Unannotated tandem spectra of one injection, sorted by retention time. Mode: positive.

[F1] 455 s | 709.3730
0-5% | 121.0250 135.1180 238.2190
5-30% | 109.0679 175.1346 210.8907 241.1431 281.2394 337.1004 366.1371 367.1365 393.2321 630.0560
30-100% | 365.1335

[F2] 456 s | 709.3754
0-5% | 177.1204 216.9713 367.2419 435.2107 562.3386 571.8884 707.4108
5-30% | 155.0697 173.0770 337.1016 367.1313 670.4251
30-100% | 365.1347 366.1359

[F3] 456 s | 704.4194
5-30% | 155.0680 163.0717 173.0803 281.2428 343.2816 345.1515 366.1390 390.1790 433.2037 434.2102 559.3839 670.4192
30-100% | 365.1357 669.4187

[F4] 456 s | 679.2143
0-5% | 214.0788 233.0797 243.0892 261.2270 339.1140 349.1963 353.2539 365.2194 373.9359 663.4670
5-30% | 338.1053 366.1366
30-100% | 337.1034 365.1333

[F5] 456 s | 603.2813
30-100% | 113.0212 142.9368 226.1734 237.0679 243.1574 261.1068 301.9805 337.0991 363.2219 365.1373 408.2524 477.3951 483.3647 572.2974

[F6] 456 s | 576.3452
5-30% | 133.0825 157.0791 261.1466 303.2394 337.1038 365.1331 392.3301 422.8545 480.3936 496.4797 497.4247 501.3781
30-100% | 479.3937 496.4190

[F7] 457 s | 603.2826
5-30% | 243.1142 327.1951 347.2498 413.3867 435.3054 599.4958
30-100% | 142.9365 239.0827 287.1566 337.1098 365.1306 483.3643 499.3559 523.4192

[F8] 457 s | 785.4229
30-100% | 185.0973 215.1362 259.9466 277.2067 309.2727 313.2715 331.2171 337.1095 365.1355 427.1380 473.1982 529.2166 769.4822 782.5026

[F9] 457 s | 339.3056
0-5% | 123.1164 135.1147 181.1585 195.1730 265.2496 303.2978 312.2378 331.2220 337.3140
5-30% | 239.2361 257.2454 275.2546 337.2260
30-100% | 337.1032

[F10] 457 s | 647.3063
5-30% | 112.0869 239.0863 379.3114 568.3875 585.4089 645.4924
30-100% | 142.9384 221.0760 337.1013 395.2105 527.3898 528.3919 602.4222 625.4384

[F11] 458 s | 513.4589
5-30% | 95.0835 109.0986 123.1140 143.0155 221.2240 240.2385 258.2498 275.2565 276.2587 329.2120 510.3448 511.3428
30-100% | 239.2352 257.2462

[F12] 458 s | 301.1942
5-30% | 95.0857 96.0880 104.0828 124.1170 201.2001 239.2379 240.2383 259.2518 275.2533 276.2603 277.2645 285.2777
30-100% | 257.2484 258.2498

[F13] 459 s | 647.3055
5-30% | 151.0329 279.2265 567.3719 567.4521 626.4306 644.4252 645.6685
30-100% | 221.0798 239.0819 337.1042 347.2510 527.3894 528.3902 625.4268

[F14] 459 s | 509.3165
5-30% | 95.1158
30-100% | 117.1244 145.1513 159.1621 189.2232 204.2452 275.3425 283.2632 295.2791 403.2974 493.5696 494.5688 507.4875 507.5164

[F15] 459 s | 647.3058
5-30% | 149.1065 195.1228 287.2276 315.2201 349.2998 365.2469 381.4272 528.5591 645.6378
30-100% | 316.2285 337.2089 338.2107 527.5563 567.6216

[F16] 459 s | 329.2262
5-30% | 107.1178 121.0986 121.1380 131.0365 193.1438 193.1908 237.2953 285.8160 295.2845 327.0911
30-100% | 105.0651 149.1060

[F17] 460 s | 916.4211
5-30% | 111.1123 178.2050 183.2184 378.4363 578.6667 599.6592 777.9022 778.8997 799.8990 900.0074
30-100% | 105.0986 177.2012 377.4345 577.6617

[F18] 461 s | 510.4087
5-30% | 89.1145 119.0599 133.1665 177.2224 185.0089 239.3008 284.3555 338.3101 465.7032 495.5886 495.7155
30-100% | 283.3514 493.7195 494.7247

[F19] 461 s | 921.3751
5-30% | 105.0658 111.0764 178.1520 377.3097 378.3184 566.1441 790.2389 919.7659
30-100% | 177.1451 545.4073 599.4722 799.6383 917.7588 918.7598

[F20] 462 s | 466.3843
0-5% | 235.1648
5-30% | 178.1425 195.1801 221.2090 237.2950 240.2272 247.2108 403.2986 405.3030 405.4827 450.5284
30-100% | 133.1266 239.2234 449.5239

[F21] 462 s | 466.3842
5-30% | 133.0828 151.0958 177.1063 178.1151 195.1237 211.2392 240.1468 299.2864 300.3035 343.3098 403.1723 450.3863
30-100% | 239.1481 449.3804

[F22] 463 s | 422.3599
0-5% | 299.2878
5-30% | 133.0853 134.0887 151.0921 177.1075 196.1227 211.2403 317.3116 340.2886 361.3240 406.3575 407.3560
30-100% | 195.1199 405.3547

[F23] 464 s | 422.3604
5-30% | 107.0715 133.0858 173.1147 177.1090 196.1231 297.2246 299.2953 337.0974 340.2950 361.3234 407.3729
30-100% | 195.1210 405.3552 406.3604

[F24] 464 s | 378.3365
5-30% | 107.0717 113.1375 149.0585 152.0969 169.1976 179.1018 189.0018 196.8133 337.0992 362.3354 363.3343
30-100% | 133.0847 151.0956 361.3295

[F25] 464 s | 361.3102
0-5% | 116.0518 183.1413 289.1904
5-30% | 105.0319 151.0940 164.0769
30-100% | 163.0738

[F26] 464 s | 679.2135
0-5% | 233.9790 270.1287 309.2655 325.1563 364.6860 539.1785 677.5092
5-30% | 141.1098 163.0719 284.2928 338.1016 366.1348
30-100% | 337.1022 365.1338

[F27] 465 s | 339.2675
0-5% | 86.0592 130.9972 213.0475 233.2347 295.1274 302.7378 321.0681 321.3152
5-30% | 191.9158
30-100% | 337.1026

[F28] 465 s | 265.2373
5-30% | 107.0859 121.0985 135.1167 139.1483 163.1546 165.1662 188.1255 192.1445 202.8927
30-100% | 109.0992 169.8190 177.1655 247.2392 248.2433

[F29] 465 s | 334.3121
5-30% | 106.0336 131.0860 139.0686 140.1492 150.0629 191.1709 211.2385 221.1440 239.1439 278.2593 317.3044
30-100% | 105.0319 107.0706 149.0585

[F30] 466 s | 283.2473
5-30% | 109.0994 111.1152 123.1152 125.0950 135.1145 149.1305 153.1259 167.1423 181.1563 195.1727
30-100% | 139.1100 163.1454 247.2405 265.2500

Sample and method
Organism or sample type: Homo sapiens
Mass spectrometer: maXis
Run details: material: skin swab
Data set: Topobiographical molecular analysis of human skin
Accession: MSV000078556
